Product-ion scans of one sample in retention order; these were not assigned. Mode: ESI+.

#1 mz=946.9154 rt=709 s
575.5071; 3% | 577.5189; 7% | 603.5373; 10% | 619.6029; 4% | 621.6167; 8% | 645.6093; 2% |
647.6334; 100% | 673.6476; 55% | 675.6661; 21% | 929.8876; 14% | 946.9078; 76%

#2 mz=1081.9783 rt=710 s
59.0626; 2% | 195.0368; 5% | 781.7105; 1% | 782.7003; 1% | 808.7328; 1% | 888.0018; 3% |
996.8985; 41% | 1007.8973; 1% | 1021.9144; 3% | 1023.9109; 1% | 1064.9778; 4% | 1078.5549; 1% |
1081.9850; 100%

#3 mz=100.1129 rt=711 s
53.0419; 4% | 55.0576; 100% | 83.0875; 68% | 100.1140; 54%

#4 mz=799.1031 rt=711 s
217.0189; 56% | 393.0349; 3% | 411.0475; 100% | 587.0591; 4% | 605.0745; 33% | 799.1046; 16%

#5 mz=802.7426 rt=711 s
147.1168; 2% | 161.1337; 2% | 184.0740; 7% | 237.0857; 4% | 238.0840; 3% | 259.2404; 2% |
368.1768; 2% | 369.3519; 100% | 369.3972; 2% | 743.6677; 4% | 785.7432; 3% | 802.7342; 58%

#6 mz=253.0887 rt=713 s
59.0634; 42% | 88.9375; 3% | 114.9522; 3% | 116.9689; 75% | 134.9789; 6% | 152.9896; 3% |
195.0370; 100% | 253.0905; 10%

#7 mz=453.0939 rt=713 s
217.0175; 31% | 259.0651; 100% | 453.0903; 29%

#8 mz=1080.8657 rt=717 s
195.0355; 5% | 886.9993; 7% | 995.8947; 65% | 998.9070; 6% | 1022.9142; 11% | 1080.8667; 100%

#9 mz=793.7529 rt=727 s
59.0631; 20% | 369.3570; 3% | 383.3638; 3% | 384.3706; 5% | 493.4236; 3% | 494.4346; 3% |
521.4464; 5% | 522.4613; 6% | 548.4804; 5% | 550.4779; 4% | 576.5009; 2% | 652.5353; 11% |
735.5695; 11% | 793.7458; 100%

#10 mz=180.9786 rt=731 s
61.0677; 40% | 64.9267; 15% | 98.9760; 58% | 105.0322; 12% | 121.1222; 42% | 122.9742; 22% |
123.0526; 13% | 135.0779; 14% | 139.9693; 46% | 140.0032; 26% | 150.9827; 19% | 152.0593; 26% |
164.0869; 15% | 180.9791; 100%

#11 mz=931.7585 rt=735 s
100.1118; 1% | 578.5176; 1% | 603.5242; 2% | 603.5444; 4% | 604.5406; 8% | 605.5552; 2% |
606.5531; 2% | 629.5609; 1% | 630.5541; 2% | 631.5677; 9% | 632.5726; 18% | 914.8300; 3% |
928.8897; 1% | 931.7704; 100%

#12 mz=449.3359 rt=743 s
59.0629; 87% | 116.9676; 9% | 195.0364; 49% | 196.0395; 10% | 197.0437; 14% | 237.0841; 4% |
254.9668; 4% | 255.0912; 15% | 329.0019; 4% | 330.9645; 13% | 386.3490; 5% | 388.9464; 5% |
391.1212; 5% | 449.3378; 100%

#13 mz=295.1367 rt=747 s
116.9685; 61% | 134.9786; 7% | 152.9891; 2% | 195.0362; 100% | 196.0389; 4% | 237.0837; 97% |
295.1381; 4%

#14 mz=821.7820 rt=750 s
59.0632; 37% | 521.4556; 23% | 522.4594; 61% | 524.4663; 7% | 547.4656; 19% | 548.4758; 40% |
549.4827; 50% | 550.4909; 100% | 575.5080; 11% | 576.5070; 43% | 578.5209; 13% | 744.6276; 6% |
763.5975; 8% | 804.7072; 9%

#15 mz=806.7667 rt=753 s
149.1338; 2% | 184.0731; 6% | 369.3519; 100% | 507.4462; 4% | 521.4520; 3% | 535.4708; 6% |
623.5012; 14% | 721.4803; 2% | 743.4589; 4% | 747.4940; 10% | 748.5833; 2% | 771.6279; 4% |
789.7450; 5% | 806.7720; 72%

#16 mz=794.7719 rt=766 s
243.2106; 3% | 287.2744; 4% | 301.2884; 11% | 313.2867; 3% | 369.3518; 100% | 383.3677; 79% |
495.4395; 8% | 521.4560; 16% | 523.4705; 15% | 549.4890; 16% | 551.5005; 3% | 577.5181; 5% |
653.5505; 5% | 777.7468; 6%

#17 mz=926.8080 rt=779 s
271.2402; 1% | 289.2529; 2% | 339.2905; 2% | 601.5174; 2% | 603.5332; 22% | 605.5499; 1% |
627.5358; 13% | 629.5508; 2% | 655.5609; 1% | 732.5516; 7% | 841.7250; 1% | 891.7845; 1% |
909.7852; 4% | 926.8133; 100%

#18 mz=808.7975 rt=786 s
184.0735; 7% | 257.2294; 2% | 369.3521; 100% | 509.4567; 3% | 523.4766; 2% | 535.4751; 6% |
537.4911; 5% | 549.4886; 4% | 563.5043; 3% | 603.5291; 5% | 625.5135; 16% | 749.5068; 20%

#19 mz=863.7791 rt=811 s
59.0628; 4% | 370.3593; 2% | 563.5050; 7% | 564.5047; 13% | 575.5023; 2% | 576.5068; 4% |
577.5182; 3% | 578.5237; 7% | 589.5242; 3% | 590.5230; 5% | 592.5367; 4% | 603.5327; 3% |
604.5382; 4% | 863.7858; 100%

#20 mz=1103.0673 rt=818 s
661.6064; 1% | 689.6437; 22% | 691.6585; 5% | 717.6736; 17% | 719.6844; 1% | 801.7655; 1% |
803.7823; 13% | 829.7984; 4% | 907.7661; 1% | 908.7753; 11% | 1099.5217; 1% | 1103.0632; 100%

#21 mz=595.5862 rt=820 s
59.0633; 11% | 195.0330; 1% | 310.3146; 2% | 310.3219; 2% | 311.3153; 2% | 328.3363; 2% |
359.2404; 2% | 401.1925; 17% | 413.2545; 2% | 457.3610; 2% | 488.0655; 2% | 535.1930; 2% |
535.2278; 4% | 595.5914; 100%

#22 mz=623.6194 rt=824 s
59.0633; 11% | 195.0354; 2% | 310.3107; 1% | 371.0559; 7% | 429.0980; 1% | 429.2571; 1% |
563.2985; 1% | 565.5636; 3% | 623.6185; 100%

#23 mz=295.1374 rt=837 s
116.9686; 60% | 134.9787; 7% | 152.9900; 2% | 195.0365; 100% | 196.0392; 6% | 237.0838; 97% |
295.1375; 4%

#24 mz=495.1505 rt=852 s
217.0180; 16% | 239.0001; 8% | 259.0652; 100% | 301.0770; 13% | 301.1387; 6% | 344.9881; 3% |
374.9424; 5% | 413.2656; 8% | 433.0271; 3% | 435.0338; 3%

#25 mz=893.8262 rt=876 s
59.0625; 5% | 592.5449; 6% | 593.5516; 4% | 594.5568; 5% | 606.5557; 6% | 620.5701; 3% |
749.5086; 5% | 808.5787; 19% | 828.6633; 10% | 835.6553; 3% | 846.6688; 3% | 858.7081; 9% |
876.7386; 3% | 893.8185; 100%

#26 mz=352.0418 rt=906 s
59.0621; 3% | 107.9669; 4% | 146.8738; 19% | 148.8883; 29% | 184.9852; 4% | 195.0351; 6% |
232.9828; 100% | 250.9949; 19% | 266.9947; 3% | 292.0193; 4% | 293.0032; 70% | 310.9744; 3% |
311.0158; 12% | 352.0387; 18%

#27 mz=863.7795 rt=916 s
59.0629; 4% | 563.5050; 8% | 564.5043; 11% | 575.5039; 1% | 576.5010; 3% | 577.5161; 3% |
578.5230; 7% | 587.5515; 1% | 589.5145; 2% | 590.5219; 5% | 591.5388; 1% | 592.5400; 4% |
604.5353; 3% | 863.7822; 100%

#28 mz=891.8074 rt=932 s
59.0633; 5% | 578.5214; 1% | 590.5179; 1% | 591.5381; 4% | 592.5364; 9% | 603.5391; 2% |
604.5409; 4% | 606.5581; 1% | 615.5806; 1% | 618.5513; 1% | 747.4961; 2% | 806.5712; 4% |
809.5949; 1% | 891.8111; 100%

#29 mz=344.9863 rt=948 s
59.0624; 14% | 104.9927; 28% | 175.0055; 5% | 180.9789; 4% | 181.0158; 31% | 199.0266; 11% |
240.9667; 3% | 241.0726; 7% | 262.9810; 100% | 263.0145; 6% | 284.9594; 3% | 285.0629; 6% |
328.0843; 50% | 344.9858; 80%

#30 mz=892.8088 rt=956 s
59.0623; 3% | 575.3824; 3% | 591.5349; 5% | 592.5413; 2% | 593.5455; 7% | 605.5531; 4% |
619.5563; 2% | 807.5806; 3% | 810.5933; 5% | 827.6620; 9% | 845.6675; 3% | 857.7061; 12% |
875.7173; 4% | 892.8166; 100%

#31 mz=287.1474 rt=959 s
59.0634; 35% | 106.9673; 24% | 113.0606; 68% | 116.9683; 100% | 152.9471; 22% | 167.0237; 31% |
182.9718; 30% | 193.0009; 39% | 227.0218; 26% | 227.0410; 43% | 252.2023; 36% | 270.2152; 41% |
270.2496; 24% | 270.2790; 61%

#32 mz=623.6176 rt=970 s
59.0622; 11% | 195.0360; 2% | 371.0532; 5% | 372.0511; 1% | 429.1190; 2% | 429.2446; 1% |
429.3250; 1% | 545.3091; 1% | 563.2227; 2% | 563.8828; 1% | 565.5649; 4% | 582.3196; 1% |
614.9376; 1% | 623.6207; 100%

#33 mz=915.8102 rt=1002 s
59.0627; 8% | 253.0925; 1% | 588.5718; 2% | 616.5343; 2% | 721.4984; 4% | 721.5256; 2% |
771.5147; 2% | 830.5386; 5% | 855.5306; 2% | 855.7448; 3% | 855.8603; 3% | 857.7722; 3% |
898.7667; 2% | 915.8129; 100%

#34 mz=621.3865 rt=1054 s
89.0611; 5% | 133.0857; 6% | 177.1114; 5% | 217.0186; 4% | 221.1395; 3% | 232.9833; 4% |
324.9051; 5% | 427.0116; 27% | 427.0647; 4% | 445.0203; 4% | 526.2200; 4% | 603.0303; 14% |
612.8829; 15% | 621.3942; 100%

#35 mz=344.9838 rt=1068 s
104.9935; 27% | 138.9679; 3% | 180.9797; 7% | 181.0143; 19% | 199.0261; 7% | 220.9746; 2% |
225.0058; 3% | 241.0706; 4% | 262.9822; 100% | 302.9747; 2% | 328.0847; 10% | 344.9853; 72%

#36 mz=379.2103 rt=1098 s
154.9337; 8% | 172.9437; 9% | 196.9432; 11% | 214.9542; 100% | 216.9495; 7% | 232.9650; 9% |
256.9648; 25% | 256.9998; 12% | 258.9596; 40% | 275.0122; 8% | 280.0959; 6% | 298.9551; 10% |
318.9545; 7% | 319.0003; 7%

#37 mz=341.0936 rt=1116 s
98.9772; 4% | 152.0617; 4% | 158.9972; 12% | 160.9928; 3% | 167.0820; 3% | 214.9522; 7% |
219.0519; 5% | 220.9414; 19% | 221.0151; 9% | 228.0916; 3% | 229.0438; 4% | 258.9636; 8% |
296.9563; 6% | 341.0955; 100%

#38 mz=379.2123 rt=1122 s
149.0236; 5% | 154.9334; 8% | 172.9433; 9% | 196.9444; 11% | 214.9538; 100% | 216.9490; 6% |
232.9631; 7% | 256.9632; 20% | 256.9994; 11% | 258.9620; 39% | 274.9774; 4% | 275.0103; 8% |
276.9673; 5% | 319.0006; 8%

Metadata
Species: Homo sapiens
Method: positive mode QTOF
Strain: Huh-7
Material: cultured liver cells
Data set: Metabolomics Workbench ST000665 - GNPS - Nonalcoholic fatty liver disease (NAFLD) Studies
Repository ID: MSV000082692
